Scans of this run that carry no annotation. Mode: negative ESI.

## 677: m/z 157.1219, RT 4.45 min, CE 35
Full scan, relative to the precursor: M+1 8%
157.122 = 999, 134.022 = 101, 125.896 = 21, 113.059 = 325, 113.025 = 22, 95.049 = 28, 90.970 = 71, 59.012 = 369

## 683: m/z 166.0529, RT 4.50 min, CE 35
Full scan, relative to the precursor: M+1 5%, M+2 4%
166.053 = 999, 80.964 = 36, 79.956 = 366, 68.994 = 55

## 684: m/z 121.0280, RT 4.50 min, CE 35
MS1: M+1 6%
121.028 = 999, 108.020 = 16, 93.033 = 67

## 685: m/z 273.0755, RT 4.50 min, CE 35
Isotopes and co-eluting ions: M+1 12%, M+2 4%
61.987 = 999

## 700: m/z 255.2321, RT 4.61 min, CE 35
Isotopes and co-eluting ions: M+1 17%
255.232 = 999, 61.987 = 26

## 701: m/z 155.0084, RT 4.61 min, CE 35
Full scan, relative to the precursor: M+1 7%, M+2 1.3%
155.009 = 13, 112.022 = 33, 111.047 = 13, 111.019 = 999, 110.986 = 19, 93.033 = 11, 67.029 = 20

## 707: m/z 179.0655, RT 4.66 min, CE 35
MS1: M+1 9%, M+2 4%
163.039 = 557, 137.034 = 999, 137.025 = 213, 135.167 = 201, 124.006 = 239, 95.902 = 164, 94.029 = 426, 80.964 = 408, 78.958 = 519, 61.987 = 575

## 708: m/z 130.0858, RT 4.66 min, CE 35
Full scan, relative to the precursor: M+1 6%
130.131 = 7, 130.122 = 11, 130.086 = 999, 130.044 = 12

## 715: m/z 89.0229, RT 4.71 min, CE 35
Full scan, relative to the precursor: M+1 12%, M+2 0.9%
89.023 = 999, 87.007 = 21, 71.012 = 37, 71.009 = 6

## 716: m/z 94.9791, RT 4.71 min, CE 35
94.979 = 904, 79.956 = 65, 76.969 = 999, 67.029 = 22

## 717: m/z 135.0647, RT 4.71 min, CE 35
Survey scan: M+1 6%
135.065 = 131, 109.941 = 398, 92.024 = 287, 90.970 = 83, 87.044 = 999, 85.028 = 172, 71.012 = 76, 69.033 = 94, 63.961 = 104, 55.017 = 97

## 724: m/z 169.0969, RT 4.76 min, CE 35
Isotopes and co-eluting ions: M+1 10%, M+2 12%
169.097 = 999, 151.076 = 34, 126.030 = 39, 125.095 = 202, 125.088 = 37, 109.040 = 34, 81.952 = 39, 71.012 = 90, 67.924 = 32, 55.911 = 23

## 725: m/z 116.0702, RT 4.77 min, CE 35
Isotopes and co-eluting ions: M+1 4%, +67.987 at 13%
116.070 = 364, 98.024 = 148, 86.023 = 215, 74.023 = 893, 73.028 = 587, 72.969 = 107, 72.044 = 99, 71.049 = 70, 60.992 = 463, 59.984 = 999

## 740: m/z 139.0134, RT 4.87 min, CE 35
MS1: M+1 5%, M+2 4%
139.014 = 14, 96.027 = 27, 95.048 = 19, 95.024 = 999, 95.002 = 12, 67.029 = 77

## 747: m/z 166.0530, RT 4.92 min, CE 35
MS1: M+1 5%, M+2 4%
166.053 = 999, 80.964 = 35, 79.976 = 6, 79.956 = 376, 68.994 = 52

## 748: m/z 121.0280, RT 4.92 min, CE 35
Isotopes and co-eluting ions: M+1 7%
121.028 = 999, 108.020 = 22, 93.059 = 12, 93.033 = 76, 52.072 = 11

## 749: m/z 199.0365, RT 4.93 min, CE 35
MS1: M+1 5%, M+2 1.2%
199.036 = 999, 146.986 = 19, 137.071 = 18, 128.995 = 140, 112.075 = 20, 80.973 = 293, 70.028 = 70, 68.994 = 34, 62.963 = 987, 58.992 = 30

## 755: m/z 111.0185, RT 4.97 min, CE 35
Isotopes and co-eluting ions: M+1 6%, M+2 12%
111.019 = 999, 92.927 = 64, 67.029 = 205, 66.960 = 70, 58.080 = 66

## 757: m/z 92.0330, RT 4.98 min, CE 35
92.033 = 999, 90.017 = 21, 75.989 = 19, 74.022 = 29, 73.010 = 32

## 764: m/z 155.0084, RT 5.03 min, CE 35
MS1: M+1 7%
155.009 = 75, 137.982 = 63, 137.023 = 45, 112.022 = 44, 111.044 = 30, 111.019 = 999, 109.039 = 40, 93.033 = 130, 84.007 = 62, 80.973 = 23

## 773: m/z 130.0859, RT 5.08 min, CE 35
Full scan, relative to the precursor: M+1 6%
130.086 = 999, 112.039 = 19, 87.044 = 13, 86.060 = 21, 80.994 = 5, 69.033 = 7

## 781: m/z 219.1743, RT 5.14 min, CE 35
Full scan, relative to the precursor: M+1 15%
219.253 = 11, 219.219 = 9, 219.174 = 999, 219.139 = 12, 219.116 = 8, 219.084 = 12

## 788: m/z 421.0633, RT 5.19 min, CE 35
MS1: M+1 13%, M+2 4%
199.076 = 11, 199.036 = 999, 199.006 = 16, 198.959 = 13, 166.053 = 18, 80.973 = 27, 62.963 = 152

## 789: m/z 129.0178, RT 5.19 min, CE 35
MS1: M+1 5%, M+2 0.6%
129.018 = 93, 86.060 = 37, 85.028 = 275, 83.012 = 30, 71.013 = 48, 68.994 = 554, 67.017 = 999, 58.992 = 635, 57.033 = 500, 55.018 = 31

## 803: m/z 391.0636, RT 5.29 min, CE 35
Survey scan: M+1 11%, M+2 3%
199.037 = 37, 191.018 = 140, 147.028 = 11, 129.018 = 999, 128.977 = 16, 99.007 = 12, 85.028 = 130, 71.012 = 28, 67.017 = 15, 57.033 = 63

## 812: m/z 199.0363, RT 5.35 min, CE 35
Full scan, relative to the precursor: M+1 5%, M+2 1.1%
199.036 = 981, 128.995 = 15, 80.973 = 282, 62.963 = 999

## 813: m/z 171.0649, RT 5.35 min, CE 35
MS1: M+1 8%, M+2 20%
155.045 = 579, 154.959 = 210, 154.946 = 281, 129.090 = 999, 114.018 = 268, 111.080 = 266, 111.055 = 314, 111.043 = 251, 96.008 = 219, 58.028 = 411

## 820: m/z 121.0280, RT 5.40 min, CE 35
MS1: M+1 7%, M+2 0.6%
121.028 = 999, 108.020 = 33, 93.033 = 99, 80.025 = 14, 71.012 = 28

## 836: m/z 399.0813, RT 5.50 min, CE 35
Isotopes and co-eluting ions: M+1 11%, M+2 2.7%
199.105 = 11, 199.066 = 11, 199.036 = 999, 198.957 = 12, 80.973 = 25, 62.963 = 142

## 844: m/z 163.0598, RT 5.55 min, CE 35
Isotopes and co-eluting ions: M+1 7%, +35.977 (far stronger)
163.060 = 684, 131.034 = 67, 113.023 = 340, 101.023 = 999, 96.965 = 91, 85.028 = 224, 83.013 = 160, 73.028 = 61, 71.012 = 318, 59.013 = 96

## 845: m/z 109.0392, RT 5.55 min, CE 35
106.234 = 814, 67.650 = 583, 67.028 = 999, 51.688 = 561

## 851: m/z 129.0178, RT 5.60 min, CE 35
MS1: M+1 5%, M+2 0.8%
129.018 = 62, 85.028 = 184, 83.013 = 31, 71.012 = 45, 68.994 = 164, 67.017 = 999, 66.004 = 21, 58.992 = 196, 57.033 = 425

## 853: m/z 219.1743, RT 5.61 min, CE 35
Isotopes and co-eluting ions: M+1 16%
219.174 = 999, 116.016 = 6

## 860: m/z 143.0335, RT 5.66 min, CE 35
126.055 = 109, 102.055 = 180, 101.059 = 999, 100.984 = 91, 88.039 = 147, 84.044 = 107, 83.049 = 178, 74.023 = 200, 73.039 = 87, 56.994 = 562

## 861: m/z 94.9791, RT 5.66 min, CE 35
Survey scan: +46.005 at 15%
94.979 = 747, 76.969 = 999

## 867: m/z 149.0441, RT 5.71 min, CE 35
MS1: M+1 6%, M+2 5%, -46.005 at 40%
136.016 = 54, 134.017 = 41, 126.029 = 49, 108.019 = 549, 80.964 = 999, 71.012 = 55

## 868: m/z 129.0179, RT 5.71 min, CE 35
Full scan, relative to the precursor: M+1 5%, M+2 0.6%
102.018 = 497, 88.039 = 999, 87.044 = 258, 85.064 = 87, 84.008 = 110, 80.994 = 128, 72.008 = 94, 70.028 = 416

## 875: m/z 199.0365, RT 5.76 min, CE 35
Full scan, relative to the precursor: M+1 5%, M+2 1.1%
199.036 = 936, 146.986 = 22, 128.995 = 155, 80.973 = 265, 68.994 = 40, 62.963 = 999, 58.992 = 29

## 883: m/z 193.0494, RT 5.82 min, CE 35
176.928 = 936, 166.016 = 688, 151.074 = 660, 124.006 = 842, 123.056 = 577, 78.958 = 684, 75.007 = 999, 71.075 = 506

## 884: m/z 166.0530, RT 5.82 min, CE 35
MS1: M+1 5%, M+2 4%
166.053 = 999, 122.966 = 9, 80.964 = 27, 79.956 = 365, 79.935 = 5, 68.994 = 49

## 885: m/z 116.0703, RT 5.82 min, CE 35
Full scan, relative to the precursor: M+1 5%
116.070 = 999, 99.891 = 6, 98.023 = 12, 73.028 = 31, 72.968 = 10, 72.044 = 8, 72.016 = 8, 60.992 = 33

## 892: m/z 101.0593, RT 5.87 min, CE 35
92.951 = 55, 68.065 = 51, 60.008 = 508, 59.049 = 82, 59.024 = 158, 59.012 = 999, 57.033 = 466

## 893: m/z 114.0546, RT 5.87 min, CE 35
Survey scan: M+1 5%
114.055 = 999, 86.023 = 12, 71.012 = 20, 66.033 = 22

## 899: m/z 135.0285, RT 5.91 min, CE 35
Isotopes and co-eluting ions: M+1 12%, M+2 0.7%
135.028 = 700, 117.018 = 98, 109.940 = 10, 89.023 = 40, 76.011 = 40, 75.007 = 999, 72.992 = 135, 71.012 = 27, 59.012 = 40

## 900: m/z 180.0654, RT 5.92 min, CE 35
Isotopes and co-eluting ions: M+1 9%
180.065 = 882, 164.042 = 45, 163.039 = 999, 136.047 = 78, 135.044 = 22, 119.049 = 587, 108.020 = 24, 93.033 = 241, 74.023 = 34, 72.008 = 304

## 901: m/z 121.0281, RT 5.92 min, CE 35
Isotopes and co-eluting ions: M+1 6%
121.028 = 999, 106.517 = 12, 93.033 = 93, 86.484 = 11

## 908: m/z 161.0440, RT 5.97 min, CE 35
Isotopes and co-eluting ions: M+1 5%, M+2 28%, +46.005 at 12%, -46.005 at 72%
119.049 = 296, 119.024 = 376, 103.002 = 999, 101.023 = 234, 100.039 = 212, 96.965 = 331, 79.956 = 282, 71.012 = 163, 63.961 = 172, 59.012 = 348

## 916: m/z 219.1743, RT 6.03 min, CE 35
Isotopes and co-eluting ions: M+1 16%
219.174 = 999, 135.028 = 15, 132.044 = 10, 114.055 = 8, 60.992 = 10

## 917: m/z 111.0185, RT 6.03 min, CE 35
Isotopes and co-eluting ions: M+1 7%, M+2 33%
111.019 = 999, 87.026 = 157, 83.048 = 167, 83.012 = 227, 67.064 = 165, 67.029 = 190, 66.981 = 152, 51.953 = 130

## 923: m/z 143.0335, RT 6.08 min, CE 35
102.055 = 151, 102.033 = 236, 101.059 = 999, 100.984 = 122, 88.039 = 200, 83.049 = 116, 74.023 = 136, 60.992 = 96, 59.012 = 167, 56.994 = 622

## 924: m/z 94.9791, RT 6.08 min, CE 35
94.979 = 757, 76.989 = 12, 76.969 = 999

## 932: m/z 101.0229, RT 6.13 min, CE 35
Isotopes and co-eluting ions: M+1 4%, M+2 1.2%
101.023 = 38, 99.041 = 62, 83.012 = 47, 73.039 = 22, 73.028 = 31, 71.012 = 58, 61.987 = 19, 60.992 = 521, 57.033 = 79, 56.994 = 999

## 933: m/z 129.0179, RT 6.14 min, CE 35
129.018 = 105, 95.953 = 32, 94.064 = 32, 85.028 = 597, 68.994 = 917, 67.017 = 378, 59.013 = 53, 58.992 = 999, 58.028 = 47, 57.033 = 214

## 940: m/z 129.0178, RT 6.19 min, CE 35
114.018 = 999, 102.018 = 170, 92.994 = 219, 90.970 = 160, 88.039 = 663, 87.044 = 492, 85.028 = 239, 80.994 = 173, 72.991 = 267, 70.028 = 263

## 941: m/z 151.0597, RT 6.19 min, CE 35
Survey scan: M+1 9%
122.036 = 999, 109.127 = 402, 103.910 = 403, 89.023 = 620, 80.964 = 658, 78.957 = 430, 72.016 = 627, 71.012 = 527, 55.996 = 392

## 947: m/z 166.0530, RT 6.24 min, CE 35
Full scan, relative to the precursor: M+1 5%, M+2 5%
166.053 = 999, 124.014 = 19, 124.006 = 17, 80.964 = 29, 79.956 = 358, 79.935 = 5, 68.994 = 73

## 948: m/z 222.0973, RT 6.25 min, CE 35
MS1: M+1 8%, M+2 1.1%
130.049 = 98, 101.023 = 354, 87.007 = 66, 83.012 = 34, 73.028 = 412, 71.012 = 100, 60.992 = 999, 59.984 = 90, 59.012 = 92, 57.033 = 103

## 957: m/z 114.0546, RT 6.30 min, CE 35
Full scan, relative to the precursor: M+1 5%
114.055 = 999, 97.970 = 6, 86.023 = 12, 71.049 = 12, 71.012 = 130, 68.994 = 13, 66.033 = 14

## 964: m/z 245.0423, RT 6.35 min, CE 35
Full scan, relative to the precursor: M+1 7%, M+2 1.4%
245.042 = 477, 171.005 = 478, 152.994 = 999, 152.974 = 12, 152.945 = 15, 96.968 = 26, 78.957 = 332, 60.992 = 14

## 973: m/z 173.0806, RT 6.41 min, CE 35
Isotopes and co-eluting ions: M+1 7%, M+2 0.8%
173.080 = 376, 131.081 = 367, 129.102 = 38, 129.091 = 76, 127.086 = 22, 114.055 = 23, 112.083 = 60, 111.080 = 999, 83.049 = 66, 58.028 = 60

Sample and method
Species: Mus musculus
Mass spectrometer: Thermo Q Exactive Orbitrap
Study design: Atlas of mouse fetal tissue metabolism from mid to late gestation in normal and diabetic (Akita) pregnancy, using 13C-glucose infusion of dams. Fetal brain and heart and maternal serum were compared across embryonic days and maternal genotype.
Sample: material: fetal heart; genotype: Akita diabetic dam; treatment: 13C-glucose infusion of dam for 3 hours; time: embryonic day 12; health: diabetic pregnancy (hyperglycemic)
Dataset: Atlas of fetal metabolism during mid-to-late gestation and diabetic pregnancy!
